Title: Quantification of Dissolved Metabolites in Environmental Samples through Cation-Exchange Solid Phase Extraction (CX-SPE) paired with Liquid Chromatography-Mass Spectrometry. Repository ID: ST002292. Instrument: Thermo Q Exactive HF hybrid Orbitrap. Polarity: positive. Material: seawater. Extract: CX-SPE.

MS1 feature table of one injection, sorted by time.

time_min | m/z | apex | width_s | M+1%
1.51 | 330.207 | 2.9e4 | 7 | -
1.51 | 141.030 | 2.8e4 | 7 | -
1.51 | 310.144 | 2.7e4 | 8 | -
1.51 | 297.112 | 2.6e4 | 7 | -
1.51 | 322.201 | 2.5e4 | 7 | -
1.51 | 370.186 | 2.5e4 | 4 | -
1.51 | 364.212 | 2.1e4 | 12 | -
1.53 | 300.159 | 1.4e5 | 8 | 23
1.53 | 281.117 | 9.3e4 | 9 | -
1.53 | 283.165 | 4.2e4 | 8 | -
1.53 | 326.175 | 4.1e4 | 9 | -
1.53 | 344.149 | 3.9e4 | 9 | -
1.53 | 300.217 | 3.5e4 | 7 | -
1.55 | 277.084 | 9.0e4 | 6 | -
1.55 | 219.101 | 7.4e4 | 7 | -
1.55 | 186.222 | 4.4e4 | 96 | -
1.55 | 269.154 | 4.3e4 | 10 | -
1.55 | 272.186 | 3.9e4 | 14 | -
1.55 | 276.102 | 3.6e4 | 6 | -
1.55 | 313.155 | 3.3e4 | 6 | -
1.56 | 608.103 | 6.1e4 | 8 | -
1.56 | 269.117 | 5.3e4 | 13 | -
1.56 | 261.149 | 5.0e4 | 11 | -
1.56 | 258.206 | 3.9e4 | 5 | -
1.56 | 416.175 | 3.5e4 | 5 | -
1.56 | 87.045 | 2.9e4 | 5 | -
1.56 | 331.202 | 2.9e4 | 87 | -
1.58 | 208.155 | 7.2e4 | 8 | -
1.58 | 332.186 | 4.2e4 | 19 | -
1.58 | 239.164 | 2.9e4 | 8 | -
1.58 | 273.112 | 2.5e4 | 9 | -
1.59 | 103.087 | 1.2e5 | 4 | -
1.59 | 131.163 | 3.2e4 | 34 | -
1.61 | 272.143 | 8.0e4 | 19 | -
1.61 | 225.149 | 7.4e4 | 19 | -
1.61 | 273.017 | 6.4e4 | 6 | -
1.61 | 217.122 | 6.1e4 | 13 | -
1.61 | 239.111 | 6.1e4 | 11 | -
1.61 | 172.170 | 5.5e4 | 10 | -
1.61 | 259.148 | 5.3e4 | 10 | -
1.61 | 297.162 | 4.8e4 | 15 | -
1.61 | 316.191 | 4.7e4 | 13 | -
1.61 | 282.113 | 4.5e4 | 5 | -
1.61 | 273.148 | 4.3e4 | 16 | -
1.61 | 288.217 | 4.1e4 | 7 | -
1.61 | 275.128 | 3.7e4 | 13 | -
1.61 | 271.133 | 3.3e4 | 8 | -
1.61 | 235.154 | 3.3e4 | 6 | -
1.62 | 127.016 | 1.3e5 | 8 | -
1.62 | 345.159 | 9.6e4 | 6 | -
1.62 | 267.159 | 7.9e4 | 11 | -
1.62 | 314.175 | 5.6e4 | 14 | -
1.62 | 286.180 | 5.6e4 | 9 | -
1.62 | 251.107 | 5.2e4 | 13 | -
1.62 | 228.136 | 5.1e4 | 6 | -
1.62 | 139.112 | 4.5e4 | 6 | -
1.62 | 205.086 | 4.5e4 | 6 | -
1.62 | 328.212 | 4.1e4 | 10 | -
1.64 | 241.131 | 1.3e5 | 8 | -
1.64 | 191.164 | 9.2e4 | 9 | -
1.64 | 111.081 | 8.3e4 | 14 | -
1.64 | 244.134 | 8.1e4 | 33 | -
1.64 | 239.128 | 8.0e4 | 11 | -
1.64 | 233.154 | 5.2e4 | 15 | -
1.64 | 245.117 | 4.6e4 | 13 | -
1.64 | 249.112 | 3.8e4 | 6 | -
1.64 | 341.207 | 3.6e4 | 13 | -
1.64 | 235.133 | 3.6e4 | 12 | -
1.64 | 330.170 | 3.5e4 | 20 | -
1.64 | 300.196 | 3.4e4 | 9 | -
1.64 | 342.191 | 3.3e4 | 18 | -
1.64 | 279.159 | 3.2e4 | 25 | -
1.64 | 135.102 | 3.1e4 | 19 | -
1.64 | 237.149 | 3.0e4 | 9 | -
1.65 | 163.075 | 1.1e5 | 12 | -
1.65 | 316.176 | 8.8e4 | 16 | -
1.65 | 192.138 | 8.5e4 | 16 | -
1.65 | 181.122 | 8.2e4 | 14 | -
1.65 | 344.207 | 8.1e4 | 12 | -
1.65 | 318.170 | 8.0e4 | 49 | -
1.65 | 357.202 | 7.5e4 | 14 | -
1.65 | 343.223 | 7.2e4 | 12 | -
1.65 | 219.138 | 6.6e4 | 13 | -
1.65 | 302.175 | 6.4e4 | 19 | -
1.65 | 300.181 | 6.3e4 | 17 | -
1.65 | 330.228 | 5.8e4 | 13 | -
1.65 | 195.138 | 5.7e4 | 21 | -
1.65 | 286.165 | 5.6e4 | 14 | -
1.65 | 269.139 | 5.4e4 | 16 | -
1.65 | 259.133 | 5.3e4 | 9 | -
1.65 | 232.170 | 5.2e4 | 16 | -
1.65 | 298.144 | 4.9e4 | 25 | -
1.65 | 258.170 | 4.9e4 | 24 | -
1.65 | 288.159 | 4.8e4 | 20 | -
1.65 | 327.191 | 4.6e4 | 12 | -
1.65 | 313.143 | 4.6e4 | 25 | -
1.65 | 261.112 | 4.5e4 | 7 | -
1.65 | 284.186 | 4.3e4 | 11 | -
1.65 | 188.128 | 4.1e4 | 5 | -
1.65 | 250.180 | 4.1e4 | 8 | -
1.65 | 314.196 | 4.0e4 | 11 | -
1.65 | 202.144 | 3.6e4 | 7 | -
1.65 | 332.149 | 3.5e4 | 11 | -
1.65 | 229.144 | 3.5e4 | 5 | -
1.65 | 299.128 | 3.5e4 | 10 | -
1.65 | 255.123 | 3.3e4 | 6 | -
1.65 | 314.160 | 3.3e4 | 9 | -
1.65 | 280.121 | 3.2e4 | 7 | -
1.65 | 190.108 | 3.2e4 | 6 | -
1.65 | 251.164 | 2.9e4 | 8 | -
1.65 | 427.244 | 2.7e4 | 7 | -
1.67 | 224.186 | 1.1e5 | 8 | -
1.67 | 123.081 | 9.0e4 | 46 | -
1.67 | 225.094 | 8.9e4 | 9 | -
1.67 | 234.134 | 6.9e4 | 8 | -
1.67 | 173.081 | 6.8e4 | 7 | -
1.67 | 330.191 | 6.8e4 | 15 | -
1.67 | 193.122 | 5.9e4 | 11 | -
1.67 | 207.138 | 5.9e4 | 16 | -
1.67 | 248.165 | 5.7e4 | 20 | -
1.67 | 183.138 | 5.6e4 | 10 | -
1.67 | 241.086 | 5.3e4 | 7 | -
1.67 | 177.149 | 5.3e4 | 6 | -
1.67 | 165.091 | 5.3e4 | 36 | -
1.67 | 332.171 | 5.2e4 | 18 | -
1.67 | 223.133 | 4.8e4 | 12 | -
1.67 | 274.144 | 4.8e4 | 28 | -
1.67 | 119.086 | 4.7e4 | 43 | -
1.67 | 105.070 | 4.7e4 | 48 | -
1.67 | 105.034 | 4.6e4 | 12 | -
1.67 | 227.107 | 4.3e4 | 5 | -
1.67 | 274.165 | 4.3e4 | 16 | -
1.67 | 244.155 | 4.2e4 | 21 | -
1.67 | 262.165 | 4.2e4 | 8 | -
1.67 | 306.170 | 4.1e4 | 27 | -
1.67 | 171.102 | 4.1e4 | 8 | -
1.67 | 294.206 | 4.0e4 | 28 | -
1.67 | 113.060 | 4.0e4 | 23 | -
1.67 | 353.207 | 3.9e4 | 125 | -
1.67 | 286.202 | 3.8e4 | 15 | -
1.67 | 252.217 | 3.6e4 | 6 | -
1.67 | 133.101 | 3.6e4 | 16 | -
1.67 | 298.165 | 3.6e4 | 8 | -
1.67 | 257.117 | 3.5e4 | 11 | -
1.67 | 282.170 | 3.4e4 | 22 | -
1.68 | 257.234 | 7.2e4 | 10 | -
1.68 | 169.086 | 6.7e4 | 13 | -
1.68 | 115.076 | 6.1e4 | 13 | -
1.68 | 227.128 | 5.8e4 | 8 | -
1.68 | 279.171 | 5.8e4 | 6 | -
1.68 | 265.144 | 4.9e4 | 12 | -
1.68 | 215.107 | 4.1e4 | 7 | -
1.68 | 308.186 | 4.1e4 | 23 | -
1.68 | 251.128 | 3.3e4 | 12 | -
1.68 | 249.149 | 3.3e4 | 9 | -
1.68 | 374.217 | 2.9e4 | 8 | -
1.70 | 245.186 | 1.1e5 | 9 | -
1.70 | 240.196 | 9.8e4 | 14 | -
1.70 | 149.060 | 9.6e4 | 8 | -
1.70 | 362.150 | 9.5e4 | 7 | -
1.70 | 343.186 | 7.3e4 | 12 | -
1.70 | 302.160 | 6.3e4 | 15 | -
1.70 | 360.202 | 5.9e4 | 13 | -
1.70 | 264.160 | 5.8e4 | 32 | -
1.70 | 145.122 | 5.7e4 | 7 | -
1.70 | 288.144 | 5.6e4 | 20 | -
1.70 | 151.112 | 5.3e4 | 20 | -
1.70 | 274.201 | 5.2e4 | 10 | -
1.70 | 209.118 | 5.1e4 | 11 | -
1.70 | 266.175 | 5.0e4 | 22 | -
1.70 | 288.228 | 4.8e4 | 5 | -
1.70 | 177.091 | 4.4e4 | 16 | -
1.70 | 256.133 | 4.4e4 | 11 | -
1.70 | 211.097 | 4.2e4 | 10 | -
1.70 | 181.086 | 3.2e4 | 11 | -
1.70 | 260.186 | 3.2e4 | 13 | -
1.70 | 358.223 | 3.1e4 | 8 | -
1.72 | 230.175 | 1.4e5 | 8 | -
1.72 | 222.149 | 1.3e5 | 14 | -
1.72 | 211.133 | 8.5e4 | 11 | -
1.72 | 342.080 | 8.1e4 | 8 | -
1.72 | 318.191 | 7.3e4 | 28 | -
1.72 | 169.122 | 6.3e4 | 9 | -
1.72 | 123.117 | 5.7e4 | 28 | -
1.72 | 332.207 | 5.5e4 | 22 | -
1.72 | 276.160 | 5.4e4 | 24 | -
1.72 | 283.155 | 5.3e4 | 14 | -
1.72 | 329.171 | 5.3e4 | 18 | -
1.72 | 290.007 | 5.0e4 | 5 | -
1.72 | 282.207 | 4.6e4 | 8 | -
1.72 | 290.175 | 4.6e4 | 22 | -
1.72 | 221.118 | 4.3e4 | 17 | -
1.72 | 294.170 | 4.3e4 | 31 | -
1.72 | 254.175 | 3.9e4 | 28 | -
1.72 | 276.123 | 3.8e4 | 29 | -
1.72 | 260.165 | 3.7e4 | 10 | -
1.72 | 207.102 | 3.7e4 | 12 | -
1.72 | 316.154 | 3.6e4 | 17 | -
1.72 | 225.112 | 3.5e4 | 5 | -
1.72 | 316.212 | 3.0e4 | 15 | -
1.72 | 402.249 | 3.0e4 | 15 | -
1.73 | 203.107 | 7.1e4 | 13 | -
1.73 | 253.144 | 3.9e4 | 14 | -
1.73 | 102.055 | 3.3e4 | 6 | -
1.75 | 95.086 | 8.5e4 | 47 | -
1.75 | 234.149 | 6.7e4 | 20 | -
1.75 | 242.118 | 4.7e4 | 10 | -
1.75 | 304.155 | 4.5e4 | 20 | -
1.75 | 227.164 | 4.4e4 | 10 | -
1.75 | 286.144 | 4.2e4 | 21 | -
1.75 | 195.102 | 3.9e4 | 12 | -
1.75 | 352.233 | 3.8e4 | 6 | -
1.75 | 272.150 | 3.4e4 | 13 | -
1.75 | 329.207 | 3.1e4 | 9 | -
1.76 | 359.218 | 1.0e5 | 12 | -
1.76 | 155.107 | 9.3e4 | 10 | -
1.76 | 197.100 | 9.1e4 | 11 | -
1.76 | 189.091 | 8.1e4 | 19 | -
1.76 | 131.107 | 7.9e4 | 18 | -
1.76 | 209.154 | 6.8e4 | 21 | -
1.76 | 346.223 | 6.8e4 | 16 | -
1.76 | 250.144 | 6.4e4 | 23 | -
1.76 | 89.072 | 6.4e4 | 12 | -
1.76 | 236.165 | 6.1e4 | 25 | -
1.76 | 253.086 | 6.1e4 | 11 | -
1.76 | 246.149 | 5.3e4 | 22 | -
1.76 | 137.096 | 5.0e4 | 31 | -
1.76 | 145.134 | 4.6e4 | 13 | -
1.76 | 302.139 | 4.4e4 | 45 | -
1.76 | 373.197 | 4.4e4 | 12 | -
1.76 | 161.096 | 4.3e4 | 19 | -
1.76 | 345.201 | 4.2e4 | 12 | -
1.76 | 218.154 | 3.6e4 | 7 | -
1.76 | 278.175 | 3.6e4 | 25 | -
1.76 | 148.112 | 3.2e4 | 4 | -
1.76 | 304.191 | 3.1e4 | 20 | -
1.78 | 150.091 | 1.0e5 | 13 | -
1.78 | 220.133 | 9.3e4 | 20 | -
1.78 | 302.244 | 9.0e4 | 14 | -
1.78 | 262.144 | 8.6e4 | 47 | -
1.78 | 166.144 | 7.9e4 | 6 | -
1.78 | 246.170 | 7.8e4 | 10 | -
1.78 | 229.109 | 7.0e4 | 8 | -
1.78 | 232.133 | 5.8e4 | 20 | -
1.78 | 179.128 | 5.7e4 | 6 | -
1.78 | 248.128 | 5.5e4 | 25 | -
1.78 | 202.123 | 5.3e4 | 18 | -
1.78 | 289.249 | 5.3e4 | 8 | -
1.78 | 218.139 | 5.3e4 | 7 | -
1.78 | 211.079 | 5.0e4 | 6 | -
1.78 | 476.307 | 4.5e4 | 7 | -
1.78 | 382.441 | 4.4e4 | 21 | -
1.78 | 280.191 | 4.1e4 | 24 | -
1.78 | 259.165 | 4.1e4 | 5 | -
1.78 | 265.155 | 4.1e4 | 13 | -
1.78 | 370.963 | 3.9e4 | 30 | -
1.78 | 272.128 | 3.9e4 | 31 | -
1.78 | 208.170 | 3.8e4 | 10 | -
1.78 | 277.155 | 3.6e4 | 38 | -
1.78 | 302.306 | 3.6e4 | 11 | -
1.78 | 237.170 | 3.6e4 | 5 | -
1.78 | 318.155 | 2.8e4 | 12 | -
1.79 | 163.112 | 1.3e5 | 9 | -
1.79 | 209.100 | 9.0e4 | 11 | -
1.79 | 117.091 | 8.7e4 | 10 | -
1.79 | 234.113 | 7.6e4 | 18 | -
1.79 | 177.128 | 6.2e4 | 12 | -
1.79 | 304.176 | 5.2e4 | 30 | -
1.79 | 252.160 | 5.1e4 | 28 | -
1.79 | 213.160 | 4.9e4 | 26 | -
1.79 | 197.117 | 4.4e4 | 20 | -
1.79 | 257.186 | 4.3e4 | 7 | -
1.79 | 224.165 | 4.2e4 | 22 | -
1.79 | 306.191 | 4.1e4 | 8 | -
1.79 | 210.185 | 4.0e4 | 14 | -
1.79 | 290.196 | 3.8e4 | 16 | -
1.79 | 256.059 | 3.5e4 | 12 | -
1.79 | 201.091 | 3.3e4 | 6 | -
1.79 | 210.092 | 3.1e4 | 6 | -
1.81 | 200.165 | 1.2e5 | 19 | -
1.81 | 109.102 | 9.1e4 | 25 | -
1.81 | 182.081 | 5.3e4 | 13 | -
1.81 | 141.091 | 4.6e4 | 18 | -
1.81 | 238.180 | 4.6e4 | 18 | -
1.81 | 179.118 | 4.6e4 | 31 | -
1.81 | 358.208 | 4.4e4 | 6 | -
1.81 | 179.107 | 4.1e4 | 28 | -
1.81 | 280.154 | 3.8e4 | 27 | -
1.81 | 320.186 | 2.9e4 | 10 | -
1.82 | 176.107 | 1.4e5 | 15 | -
1.82 | 204.138 | 1.4e5 | 11 | -
1.82 | 168.066 | 1.1e5 | 7 | -
1.82 | 242.223 | 1.0e5 | 8 | -
1.82 | 227.970 | 8.0e4 | 5 | -
1.82 | 218.118 | 7.8e4 | 22 | -
1.82 | 214.180 | 6.9e4 | 20 | -
1.82 | 195.084 | 6.7e4 | 8 | -
1.82 | 268.997 | 5.5e4 | 4 | -
1.82 | 159.149 | 5.4e4 | 10 | -
1.82 | 137.107 | 4.2e4 | 9 | -
1.82 | 231.102 | 4.1e4 | 18 | -
1.82 | 170.154 | 3.9e4 | 12 | -
1.82 | 313.997 | 3.5e4 | 11 | -
1.82 | 175.112 | 3.2e4 | 10 | -
1.82 | 270.113 | 3.2e4 | 7 | -
1.84 | 238.201 | 9.9e4 | 7 | -
1.84 | 300.113 | 7.6e4 | 6 | -
1.84 | 204.102 | 7.3e4 | 22 | -
1.84 | 216.159 | 6.7e4 | 9 | -
1.84 | 196.133 | 5.9e4 | 39 | -
1.84 | 439.059 | 4.5e4 | 5 | -
1.84 | 304.212 | 3.5e4 | 12 | -
1.84 | 232.097 | 3.0e4 | 7 | -
1.86 | 161.060 | 1.3e5 | 10 | -
1.86 | 210.170 | 9.2e4 | 7 | -
1.86 | 155.053 | 6.1e4 | 6 | -
1.86 | 158.097 | 4.6e4 | 15 | -
1.86 | 216.138 | 3.6e4 | 11 | -
1.87 | 231.171 | 1.0e5 | 9 | -
1.87 | 331.186 | 6.6e4 | 21 | -
1.87 | 152.128 | 5.9e4 | 4 | -
1.87 | 371.229 | 4.2e4 | 12 | -
1.87 | 292.036 | 3.8e4 | 4 | -
1.87 | 126.078 | 3.5e4 | 13 | -
1.89 | 186.149 | 1.3e5 | 18 | -
1.89 | 327.201 | 1.2e5 | 8 | -
1.89 | 159.113 | 8.6e4 | 7 | -
1.89 | 136.087 | 8.3e4 | 17 | -
1.89 | 389.257 | 8.0e4 | 13 | -
1.89 | 134.090 | 6.8e4 | 11 | -
1.89 | 183.157 | 6.6e4 | 11 | -
1.89 | 456.027 | 6.1e4 | 17 | -
1.89 | 175.075 | 6.0e4 | 18 | -
1.89 | 230.118 | 5.9e4 | 23 | -
1.89 | 182.139 | 4.6e4 | 4 | -
1.89 | 154.098 | 4.0e4 | 6 | -
1.89 | 271.097 | 3.7e4 | 7 | -
1.89 | 134.097 | 3.2e4 | 16 | -
1.89 | 286.157 | 3.0e4 | 8 | -
1.89 | 294.952 | 2.8e4 | 7 | -
1.90 | 190.123 | 1.0e5 | 18 | -
1.90 | 216.102 | 9.5e4 | 11 | -
1.90 | 314.181 | 6.6e4 | 9 | -
1.90 | 187.080 | 6.3e4 | 5 | -
1.90 | 229.032 | 4.4e4 | 10 | -
1.90 | 336.326 | 3.8e4 | 22 | -
1.90 | 122.060 | 3.7e4 | 12 | -
1.90 | 316.155 | 3.7e4 | 6 | -
1.90 | 144.081 | 3.6e4 | 9 | -
1.90 | 246.243 | 3.4e4 | 22 | -
1.90 | 288.228 | 3.3e4 | 4 | -
1.90 | 446.168 | 3.3e4 | 6 | -
1.92 | 156.138 | 9.2e4 | 18 | -
1.92 | 420.121 | 5.9e4 | 15 | -
1.92 | 229.118 | 3.4e4 | 6 | -
1.92 | 297.049 | 2.7e4 | 6 | -
1.93 | 105.045 | 1.1e5 | 35 | -
1.93 | 157.134 | 5.0e4 | 14 | -
1.93 | 201.160 | 3.3e4 | 7 | -
1.93 | 103.087 | 3.2e4 | 12 | -
1.93 | 283.166 | 2.7e4 | 6 | -
1.95 | 125.060 | 1.1e5 | 7 | -
1.95 | 169.134 | 4.8e4 | 18 | -
1.95 | 95.050 | 4.5e4 | 49 | -
1.95 | 235.118 | 3.7e4 | 4 | -
1.95 | 324.077 | 3.5e4 | 8 | -
1.95 | 425.179 | 3.4e4 | 11 | -
1.96 | 154.123 | 1.0e5 | 19 | -
1.96 | 336.181 | 1.0e5 | 126 | -
1.96 | 284.197 | 7.1e4 | 26 | -
1.96 | 121.065 | 6.8e4 | 7 | -
1.96 | 260.128 | 4.9e4 | 44 | -
1.96 | 316.064 | 4.5e4 | 7 | -
1.96 | 121.029 | 4.3e4 | 10 | -
1.98 | 165.102 | 1.0e5 | 32 | -
1.98 | 210.149 | 8.9e4 | 19 | -
1.98 | 429.279 | 7.3e4 | 25 | -
1.98 | 343.296 | 6.7e4 | 28 | -
1.98 | 299.161 | 5.8e4 | 35 | -
1.98 | 223.038 | 5.6e4 | 5 | -
1.98 | 124.112 | 5.5e4 | 21 | -
1.98 | 290.160 | 5.3e4 | 26 | -
1.98 | 298.156 | 5.2e4 | 12 | -
1.98 | 397.974 | 4.7e4 | 33 | -
1.98 | 328.233 | 4.1e4 | 5 | -
1.98 | 401.248 | 4.0e4 | 26 | -
1.98 | 228.160 | 3.9e4 | 10 | -
1.98 | 229.155 | 3.6e4 | 10 | -
1.98 | 208.080 | 3.5e4 | 9 | -
1.98 | 298.176 | 3.1e4 | 15 | -
1.98 | 322.165 | 2.8e4 | 6 | -
1.99 | 154.050 | 1.3e5 | 6 | -
1.99 | 222.113 | 1.0e5 | 34 | -
1.99 | 131.118 | 8.9e4 | 9 | -
1.99 | 143.107 | 7.8e4 | 8 | -
1.99 | 246.170 | 4.6e4 | 9 | -
1.99 | 130.065 | 4.4e4 | 8 | -
1.99 | 205.086 | 4.1e4 | 7 | -
1.99 | 179.128 | 3.8e4 | 6 | -
1.99 | 151.091 | 3.3e4 | 4 | -
